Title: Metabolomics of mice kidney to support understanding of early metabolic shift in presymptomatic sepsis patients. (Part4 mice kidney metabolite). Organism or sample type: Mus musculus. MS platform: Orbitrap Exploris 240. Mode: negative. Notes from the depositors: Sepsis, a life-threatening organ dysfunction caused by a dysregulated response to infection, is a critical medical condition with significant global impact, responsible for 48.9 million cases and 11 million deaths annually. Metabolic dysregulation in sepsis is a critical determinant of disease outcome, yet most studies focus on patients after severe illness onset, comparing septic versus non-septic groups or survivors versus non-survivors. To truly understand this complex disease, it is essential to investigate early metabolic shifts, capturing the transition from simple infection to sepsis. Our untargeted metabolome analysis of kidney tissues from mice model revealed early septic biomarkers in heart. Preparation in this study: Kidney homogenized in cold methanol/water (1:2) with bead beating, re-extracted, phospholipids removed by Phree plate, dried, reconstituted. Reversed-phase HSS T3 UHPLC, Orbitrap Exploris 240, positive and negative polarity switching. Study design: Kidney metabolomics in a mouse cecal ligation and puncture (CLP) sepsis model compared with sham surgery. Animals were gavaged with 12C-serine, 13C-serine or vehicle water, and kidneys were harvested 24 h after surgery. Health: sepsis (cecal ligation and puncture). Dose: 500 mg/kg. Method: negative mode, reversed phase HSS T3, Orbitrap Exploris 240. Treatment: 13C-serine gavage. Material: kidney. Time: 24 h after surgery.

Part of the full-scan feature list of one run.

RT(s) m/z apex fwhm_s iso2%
149 157.872 1.8e5 7 -
149 180.900 1.3e5 127 -
149 136.863 1.3e5 7 -
149 172.868 7.7e4 7 -
149 267.848 4.6e4 9 -
149 155.874 2.6e5 8 -
149 258.182 6.4e4 4 -
149 182.897 4.7e4 23 -
149 159.869 4.5e4 6 -
150 219.845 2.7e5 23 -
150 197.808 1.9e5 15 -
150 221.842 1.6e5 28 -
150 195.811 1.5e5 9 -
150 255.822 1.0e5 23 -
150 134.988 8.9e4 122 -
150 199.805 8.3e4 33 -
150 256.955 8.0e4 6 -
150 231.871 8.0e4 29 -
150 265.851 5.9e4 13 -
150 208.918 5.3e4 4 -
151 228.846 9.1e4 29 -
152 161.850 2.7e5 29 98
152 230.843 6.3e4 85 -
153 189.871 1.4e5 90 -
153 123.878 1.1e5 78 -
153 143.884 9.8e4 29 -
153 240.872 5.3e4 93 -
153 203.844 4.4e4 20 -
154 129.936 3.5e5 10 -
154 144.923 1.7e5 6 -
154 213.873 1.2e5 39 -
154 119.908 1.1e5 6 -
154 165.844 9.9e4 29 -
154 101.934 6.5e4 5 -
154 171.947 6.1e4 7 -
154 285.853 5.9e4 29 -
154 134.895 4.9e4 3 -
154 163.897 4.9e4 7 -
154 99.926 4.9e4 7 -
154 116.929 2.6e5 9 -
